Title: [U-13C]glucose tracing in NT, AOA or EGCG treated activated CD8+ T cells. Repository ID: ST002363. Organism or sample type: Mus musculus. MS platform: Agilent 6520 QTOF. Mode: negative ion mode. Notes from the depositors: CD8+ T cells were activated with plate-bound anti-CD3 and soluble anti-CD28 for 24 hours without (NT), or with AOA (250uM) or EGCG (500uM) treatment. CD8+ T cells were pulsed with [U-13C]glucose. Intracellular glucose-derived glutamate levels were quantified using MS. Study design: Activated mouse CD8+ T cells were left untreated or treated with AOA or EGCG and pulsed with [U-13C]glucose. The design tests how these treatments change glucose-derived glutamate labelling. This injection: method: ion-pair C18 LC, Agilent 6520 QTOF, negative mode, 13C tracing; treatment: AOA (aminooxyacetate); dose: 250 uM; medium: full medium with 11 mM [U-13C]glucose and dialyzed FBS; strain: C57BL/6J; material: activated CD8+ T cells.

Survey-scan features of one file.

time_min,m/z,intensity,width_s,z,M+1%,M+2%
3.42,319.003,3.0e3,15,-,-,-
3.42,351.006,2.8e3,12,1,20,-
3.42,337.006,2.6e3,2,-,-,-
3.42,331.003,2.3e3,10,-,-,-
3.42,220.997,2.1e3,16,-,-,-
3.42,463.014,1.9e3,11,-,-,-
3.42,473.013,1.6e3,7,-,-,-
3.42,531.006,1.5e3,4,-,-,-
3.42,281.092,1.2e3,4,-,-,-
3.42,529.018,1.2e3,5,-,-,-
3.42,171.042,1.1e3,2,-,-,-
3.42,235.001,2.3e3,6,1,20,-
3.42,413.013,2.2e3,9,-,-,-
3.42,329.008,1.7e3,1,-,-,-
3.42,467.013,1.7e3,2,-,-,-
3.42,101.013,1.6e3,4,-,-,-
3.43,264.998,2.7e3,29,-,-,-
3.43,377.005,2.2e3,15,-,-,-
3.43,495.019,1.6e3,18,1,26,-
3.43,173.023,1.2e3,2,-,-,-
3.43,305.010,2.6e3,9,-,-,-
3.43,369.007,2.4e3,29,-,-,-
3.43,257.002,2.2e3,5,-,-,-
3.43,311.009,1.9e3,6,-,-,-
3.43,255.010,1.9e3,3,-,-,-
3.43,365.011,1.8e3,17,-,-,-
3.43,457.009,1.7e3,13,-,-,-
3.44,299.013,2.5e3,2,-,-,-
3.44,357.004,2.3e3,12,-,-,-
3.44,383.011,2.2e3,3,-,-,-
3.44,207.005,1.8e3,12,-,-,-
3.44,435.009,1.8e3,19,-,-,-
3.44,149.029,1.2e3,5,-,-,-
3.44,162.997,4.1e3,13,-,-,-
3.44,335.004,2.5e3,38,-,-,-
3.44,363.014,2.2e3,1,-,-,-
3.44,525.014,1.5e3,16,-,-,-
3.44,517.014,1.3e3,28,-,-,-
3.44,367.008,2.1e3,2,-,-,-
3.44,415.011,1.9e3,29,-,-,-
3.44,201.003,1.3e3,5,-,-,-
3.45,331.007,2.6e3,7,-,-,-
3.45,445.011,1.9e3,2,-,-,-
3.45,242.997,1.7e3,5,-,-,-
3.45,385.007,2.1e3,20,-,-,-
3.45,159.004,1.9e3,2,-,-,-
3.45,140.997,1.2e3,4,-,-,-
3.46,279.059,3.9e3,7,-,-,-
3.46,170.993,2.5e3,8,-,-,-
3.46,253.000,2.4e3,6,-,-,-
3.46,281.005,2.3e3,12,-,-,-
3.46,455.010,2.3e3,53,-,-,-
3.46,513.016,1.9e3,11,-,-,-
3.46,501.019,1.7e3,28,-,-,-
3.46,171.041,1.4e3,3,-,-,-
3.46,214.999,1.4e3,3,-,-,-
3.46,197.001,1.3e3,5,-,-,-
3.46,523.016,1.2e3,9,-,-,-
3.46,427.012,1.9e3,4,-,-,-
3.46,533.017,1.4e3,38,-,-,-
3.46,563.017,1.2e3,12,-,-,-
3.46,172.041,2.7e3,29,-,-,-
3.46,219.001,2.3e3,3,-,-,-
3.46,213.007,2.2e3,27,-,-,-
3.46,441.010,1.9e3,11,-,-,-
3.46,497.017,1.5e3,15,-,-,-
3.46,189.034,1.5e3,4,-,-,-
3.46,234.058,1.2e3,1,-,-,-
3.47,118.992,3.7e3,9,-,-,-
3.47,273.013,3.0e3,13,-,-,-
3.47,135.971,2.8e3,16,-,-,-
3.47,229.000,2.3e3,28,-,-,-
3.47,423.010,2.2e3,5,-,-,-
3.47,413.018,1.9e3,1,1,20,-
3.47,393.008,1.9e3,8,-,-,-
3.47,465.021,1.6e3,3,-,-,-
3.47,407.003,1.6e3,2,-,-,-
3.47,165.007,1.4e3,14,-,-,-
3.47,114.993,2.0e3,2,-,-,-
3.47,247.054,1.7e3,8,-,-,-
3.47,347.009,1.6e3,5,-,-,-
3.48,192.994,2.2e3,2,-,-,-
3.48,278.998,1.9e3,3,-,-,-
3.48,327.005,1.9e3,3,-,-,-
3.48,363.016,1.9e3,1,-,-,-
3.48,387.010,2.3e3,7,-,-,-
3.48,419.012,2.2e3,16,-,-,-
3.48,427.018,1.9e3,7,-,-,-
3.48,425.013,1.7e3,5,-,-,-
3.48,499.012,1.6e3,18,-,-,-
3.48,233.026,1.3e3,5,-,-,-
3.48,583.020,1.2e3,23,-,-,-
3.48,577.023,1.2e3,24,-,-,-
3.48,547.020,1.1e3,11,-,-,-
3.48,299.008,2.6e3,18,-,-,-
3.48,389.008,2.2e3,13,-,-,-
3.48,257.002,2.0e3,21,-,-,-
3.48,463.016,2.0e3,10,1,35,-
3.48,192.999,2.0e3,9,-,-,-
3.48,467.009,1.7e3,9,1,31,-
3.48,101.015,1.5e3,2,-,-,-
3.48,164.010,1.4e3,4,-,-,-
3.48,555.018,1.1e3,19,-,-,-
3.49,162.992,4.1e3,8,-,-,-
3.49,287.005,2.4e3,27,-,-,-
3.49,379.007,2.3e3,18,-,-,-
3.49,188.990,2.1e3,6,-,-,-
3.49,313.008,1.9e3,19,-,-,-
3.49,405.010,2.4e3,27,-,-,-
3.49,231.005,2.0e3,1,-,-,-
3.49,283.005,2.0e3,11,-,-,-
3.49,168.992,1.6e3,2,-,-,-
3.49,151.001,1.3e3,13,-,-,-
3.50,182.993,2.5e3,4,-,-,-
3.50,189.036,1.6e3,3,-,-,-
3.50,425.006,1.6e3,3,-,-,-
3.50,134.052,1.5e3,20,-,-,-
3.50,134.962,1.4e3,8,-,-,-
3.50,187.041,1.3e3,2,-,-,-
3.50,89.005,3.7e3,27,-,-,-
3.50,337.011,2.4e3,25,-,-,-
3.50,225.000,2.3e3,19,-,-,-
3.50,385.004,1.9e3,4,-,-,-
3.50,473.014,1.7e3,13,-,-,-
3.50,519.016,1.6e3,24,-,-,-
3.50,509.017,1.4e3,9,-,-,-
3.50,387.015,1.9e3,1,1,23,-
3.50,397.006,1.7e3,2,-,-,-
3.50,227.969,1.2e3,1,-,-,-
3.51,359.004,2.5e3,19,1,17,-
3.51,219.002,2.5e3,8,-,-,-
3.51,159.034,2.4e3,3,-,-,-
3.51,237.000,2.1e3,7,-,-,-
3.51,281.010,2.1e3,11,-,-,-
3.51,429.013,1.8e3,10,-,-,-
3.51,565.019,1.2e3,5,-,-,-
3.51,395.008,2.3e3,15,-,-,-
3.51,205.018,2.0e3,8,-,-,-
3.51,191.007,1.6e3,1,-,-,-
3.51,459.017,1.5e3,32,-,-,-
3.51,511.017,1.4e3,26,-,-,-
3.51,541.020,1.4e3,11,-,-,-
3.51,173.023,1.3e3,3,-,-,-
3.52,218.999,2.5e3,2,-,-,-
3.52,461.017,1.6e3,3,-,-,-
3.52,246.062,1.1e3,10,-,-,-
3.52,437.017,2.2e3,3,-,-,-
3.52,363.013,2.1e3,4,-,-,-
3.52,477.017,1.7e3,3,-,-,-
3.52,153.005,1.5e3,3,-,-,-
3.52,265.145,1.2e3,5,-,-,-
3.52,481.008,1.9e3,19,-,-,-
3.53,343.007,2.2e3,18,-,-,-
3.53,437.014,1.9e3,25,-,-,-
3.53,377.012,1.8e3,10,-,-,-
3.53,191.011,1.8e3,3,-,-,-
3.53,531.008,1.8e3,16,-,-,-
3.53,283.008,1.7e3,7,-,-,-
3.53,389.008,1.6e3,11,-,-,-
3.53,175.017,1.6e3,2,-,-,-
3.53,543.015,1.3e3,1,-,-,-
3.53,507.011,1.2e3,3,-,-,-
3.54,443.013,1.6e3,5,-,-,-
3.54,461.014,1.6e3,7,1,34,-
3.54,247.058,1.4e3,3,-,-,-
3.54,255.004,2.0e3,6,-,-,-
3.54,189.034,1.6e3,4,-,-,-
3.54,491.015,1.4e3,9,-,-,-
3.54,116.003,1.4e3,15,-,-,-
3.54,489.012,1.4e3,4,-,-,-
3.55,445.016,2.1e3,11,-,-,-
3.55,303.005,2.0e3,3,-,-,-
3.55,345.010,2.0e3,7,-,-,-
3.55,411.011,1.9e3,33,-,-,-
3.55,365.012,1.9e3,2,-,-,-
3.55,483.016,1.7e3,15,-,-,-
3.55,519.015,1.6e3,3,-,-,-
3.55,168.996,1.6e3,3,-,-,-
3.55,471.014,1.5e3,19,-,-,-
3.55,215.003,1.2e3,3,-,-,-
3.55,307.005,2.4e3,2,-,-,-
3.55,475.012,1.6e3,24,-,-,-
3.55,407.010,1.5e3,29,-,-,-
3.55,545.017,1.5e3,15,-,-,-
3.55,559.018,1.3e3,9,-,-,-
3.55,187.046,1.2e3,3,-,-,-
3.55,377.005,1.8e3,4,-,-,-
3.55,487.014,1.7e3,24,-,-,-
3.55,332.096,1.7e3,12,-,-,-
3.55,425.016,1.4e3,5,-,-,-
3.55,563.018,1.3e3,22,1,29,-
3.55,88.008,1.2e3,18,-,-,-
3.56,341.006,2.8e3,24,-,-,-
3.56,252.999,2.4e3,10,-,-,-
3.56,188.991,2.3e3,2,-,-,-
3.56,305.011,2.2e3,3,-,-,-
3.56,308.114,2.0e3,13,-,-,-
3.56,507.020,1.4e3,2,-,-,-
3.56,325.184,1.4e3,3,-,-,-
3.56,381.007,2.5e3,20,-,-,-
3.56,385.011,1.7e3,3,-,-,-
3.56,135.006,1.5e3,2,-,-,-
3.56,475.019,1.3e3,2,-,-,-
3.56,513.021,1.3e3,1,-,-,-
3.56,539.020,1.2e3,5,-,-,-
3.57,281.097,3.1e3,9,-,-,-
3.57,237.000,2.5e3,8,-,-,-
3.57,327.004,2.3e3,3,-,-,-
3.57,347.005,1.8e3,6,-,-,-
3.57,315.009,1.8e3,11,-,-,-
3.57,180.998,1.8e3,4,-,-,-
3.57,527.017,1.4e3,12,-,-,-
3.57,519.022,1.3e3,4,-,-,-
3.57,453.012,1.7e3,9,-,-,-
3.57,159.026,1.5e3,1,-,-,-
3.57,216.044,1.2e3,5,-,-,-
3.57,523.021,1.2e3,2,-,-,-
3.57,199.014,1.2e3,7,-,-,-
3.57,173.019,1.2e3,2,-,-,-
3.58,505.015,1.4e3,3,-,-,-
3.58,162.996,2.8e3,6,-,-,-
3.58,433.014,2.0e3,6,-,-,-
3.58,247.003,1.8e3,5,-,-,-
3.58,133.008,1.6e3,24,-,-,-
3.58,271.007,1.6e3,8,-,-,-
3.58,238.995,1.6e3,2,-,-,-
3.58,499.014,1.5e3,3,-,-,-
3.58,242.998,1.5e3,4,-,-,-
3.58,207.007,1.5e3,6,-,-,-
3.58,565.018,1.2e3,1,-,-,-
3.59,285.002,3.5e3,38,-,-,-
3.59,161.043,3.3e3,16,-,-,-
3.59,299.013,2.6e3,8,-,-,-
3.59,319.008,2.3e3,11,-,-,-
3.59,321.008,1.9e3,9,-,-,-
3.59,431.010,2.4e3,27,-,-,-
3.59,413.016,2.3e3,27,-,-,-
3.59,319.004,2.2e3,5,-,-,-
3.59,265.002,1.9e3,9,-,-,-
3.59,393.006,1.6e3,2,-,-,-
3.59,507.012,1.4e3,1,-,-,-
3.59,503.019,1.3e3,5,-,-,-
3.59,399.010,2.4e3,45,-,-,-
3.59,363.016,2.2e3,4,-,-,-
3.59,369.013,2.2e3,3,-,-,-
3.59,101.015,1.4e3,5,-,-,-
3.59,443.015,1.4e3,5,-,-,-
3.59,135.010,1.3e3,7,-,-,-
3.59,517.018,1.3e3,9,-,-,-
3.60,305.013,2.1e3,5,-,-,-
3.60,347.010,1.5e3,8,-,-,-
3.60,509.023,1.5e3,4,-,-,-
3.60,529.017,1.4e3,13,-,-,-
3.60,171.040,1.2e3,5,-,-,-
3.60,180.997,2.0e3,8,-,-,-
3.60,371.011,1.7e3,9,-,-,-
3.60,513.018,1.7e3,7,-,-,-
3.60,409.012,1.7e3,6,-,-,-
3.60,365.009,1.5e3,3,-,-,-
3.60,485.012,1.3e3,15,-,-,-
3.60,537.017,1.3e3,32,-,-,-
3.60,525.020,1.2e3,5,-,-,-
3.61,387.011,2.4e3,11,-,-,-
3.61,463.019,1.9e3,11,-,-,-
3.61,421.010,1.8e3,2,-,-,-
3.61,477.019,1.5e3,5,-,-,-
3.61,543.021,1.2e3,26,-,-,-
3.61,275.055,1.2e3,4,-,-,-
3.61,189.037,1.7e3,5,-,-,-
3.61,191.013,1.5e3,4,-,-,-
3.61,573.026,1.2e3,2,-,-,-
3.61,595.021,1.1e3,19,-,-,-
3.61,423.010,2.0e3,26,-,-,-
3.61,229.005,1.7e3,2,-,-,-
3.61,397.006,1.5e3,2,-,-,-
3.61,497.022,1.3e3,6,-,-,-
3.61,216.047,1.2e3,2,-,-,-
3.62,267.008,4.1e3,22,-,-,-
3.62,244.998,2.9e3,1,-,-,-
3.62,381.008,2.7e3,1,-,-,-
3.62,311.012,2.0e3,8,-,-,-
3.62,451.015,1.7e3,12,1,20,-
3.62,173.026,1.5e3,8,-,-,-
3.62,479.017,1.4e3,26,-,-,-
3.62,521.015,1.3e3,12,-,-,-
3.62,219.104,1.6e3,3,-,-,-
3.62,168.998,1.2e3,11,-,-,-
3.62,561.023,1.1e3,21,-,-,-
3.63,170.992,3.0e3,15,-,-,-
3.63,277.000,2.9e3,14,-,-,-
3.63,244.995,2.9e3,8,-,-,-
3.63,375.010,1.8e3,5,-,-,-
3.63,453.012,1.5e3,6,-,-,-
3.63,433.012,1.8e3,2,-,-,-
3.63,467.012,1.6e3,17,-,-,-
3.63,238.999,1.4e3,2,-,-,-
3.63,519.016,1.2e3,2,-,-,-
3.64,381.012,2.6e3,17,-,-,-
3.64,333.012,1.9e3,4,-,-,-
3.64,165.010,1.3e3,4,-,-,-
3.64,219.005,2.0e3,3,-,-,-
3.64,253.003,1.8e3,1,-,-,-
3.64,255.009,1.6e3,4,-,-,-
3.64,545.020,1.4e3,21,-,-,-
3.64,167.015,1.3e3,12,-,-,-
3.64,581.001,1.3e3,13,-,-,-
3.64,555.024,1.3e3,2,-,-,-
3.65,283.008,1.8e3,7,-,-,-
3.65,287.009,1.8e3,2,-,-,-
3.65,242.997,1.6e3,3,-,-,-
3.65,275.058,1.1e3,2,-,-,-
3.65,357.008,1.9e3,12,-,-,-
3.65,257.006,1.4e3,2,-,-,-
3.65,217.020,2.5e3,14,-,-,-
3.65,547.024,1.3e3,4,-,-,-
3.66,188.987,3.0e3,6,-,-,-
3.66,209.006,2.0e3,1,-,-,-
3.66,397.009,1.6e3,1,-,-,-
3.66,499.020,1.3e3,4,-,-,-
3.66,351.008,2.3e3,8,1,19,-
3.66,210.993,1.8e3,3,-,-,-
3.66,263.006,1.5e3,3,-,-,-
3.67,69.999,2.2e3,13,-,-,-
3.67,219.003,2.0e3,3,-,-,-
3.67,433.016,1.5e3,4,-,-,-
3.67,569.019,1.4e3,39,-,-,-
3.67,131.033,1.3e3,1,-,-,-
3.67,190.061,1.3e3,3,-,-,-
3.67,551.027,1.1e3,5,-,-,-
3.67,185.007,3.4e3,20,-,-,-
3.67,367.006,2.6e3,41,-,-,-
3.67,202.999,2.4e3,3,-,-,-
3.67,269.003,2.0e3,2,-,-,-
3.67,363.020,1.8e3,1,-,-,-
3.67,278.998,1.4e3,4,-,-,-
3.67,465.019,1.3e3,5,-,-,-
3.68,331.012,2.4e3,14,-,-,-
3.68,313.008,1.8e3,1,-,-,-
3.68,296.992,3.8e3,19,-,-,-
3.68,505.014,1.4e3,3,-,-,-
3.69,421.016,1.5e3,5,-,-,-
3.69,475.013,1.3e3,2,-,-,-
3.69,531.017,1.4e3,2,-,-,-
3.69,135.010,1.4e3,6,-,-,-
3.69,389.014,1.3e3,3,-,-,-
3.69,491.023,1.2e3,2,-,-,-
3.69,535.021,1.2e3,4,-,-,-
3.69,565.025,1.2e3,7,-,-,-
3.70,114.994,3.4e3,10,-,-,-
3.70,375.010,1.6e3,4,-,-,-
3.70,131.038,1.3e3,2,-,-,-
3.70,539.019,1.1e3,7,-,-,-
3.70,481.012,1.9e3,8,-,-,-
3.70,319.012,1.7e3,2,-,-,-
3.70,469.014,1.4e3,1,-,-,-
3.70,153.001,3.9e3,11,-,-,-
3.70,188.984,3.7e3,5,-,-,-
3.70,454.112,2.7e3,4,-,-,-
3.70,213.964,1.8e3,5,-,-,-
3.70,393.011,1.7e3,7,-,-,-
3.70,313.013,1.7e3,4,-,-,-
3.70,477.022,1.5e3,11,-,-,-
3.71,273.010,2.1e3,2,-,-,-
3.71,383.011,1.9e3,12,-,-,-
3.71,401.014,1.9e3,10,-,-,-
3.71,170.997,2.2e3,4,-,-,-
3.71,331.010,2.0e3,3,-,-,-
3.71,493.014,1.5e3,27,1,32,-
3.71,581.005,1.3e3,3,-,-,-
3.71,497.023,1.3e3,4,-,-,-
3.71,567.020,1.3e3,12,-,-,-
3.71,239.002,1.3e3,4,-,-,-
3.71,485.018,1.2e3,2,-,-,-
3.71,521.021,1.2e3,7,-,-,-
3.72,311.014,2.2e3,12,-,-,-
3.72,361.006,2.0e3,23,-,-,-
3.72,379.008,1.8e3,14,-,-,-
3.72,451.021,1.6e3,3,-,-,-
3.72,191.015,1.3e3,5,-,-,-
3.72,483.022,1.2e3,3,-,-,-
3.72,499.014,1.2e3,2,-,-,-
3.72,251.004,2.0e3,9,-,-,-
3.72,405.014,1.9e3,12,-,-,-
3.72,96.968,1.3e3,11,-,-,-
3.72,193.003,1.5e3,6,-,-,-
3.72,511.024,1.4e3,3,-,-,-
3.73,351.010,2.0e3,3,-,-,-
3.73,449.010,2.0e3,49,-,-,-
3.73,489.016,1.5e3,20,-,-,-
3.73,507.017,1.4e3,12,-,-,-
3.73,509.021,1.3e3,13,-,-,-
3.73,275.059,1.3e3,3,-,-,-
3.73,555.022,1.2e3,7,-,-,-
3.73,101.014,1.1e3,2,-,-,-
3.73,277.003,2.4e3,2,-,-,-
3.73,439.013,1.8e3,27,-,-,-
3.73,226.011,1.7e3,11,-,-,-
3.73,225.004,1.7e3,4,-,-,-
3.74,161.045,3.3e3,16,-,-,-
3.74,220.995,2.6e3,11,-,-,-
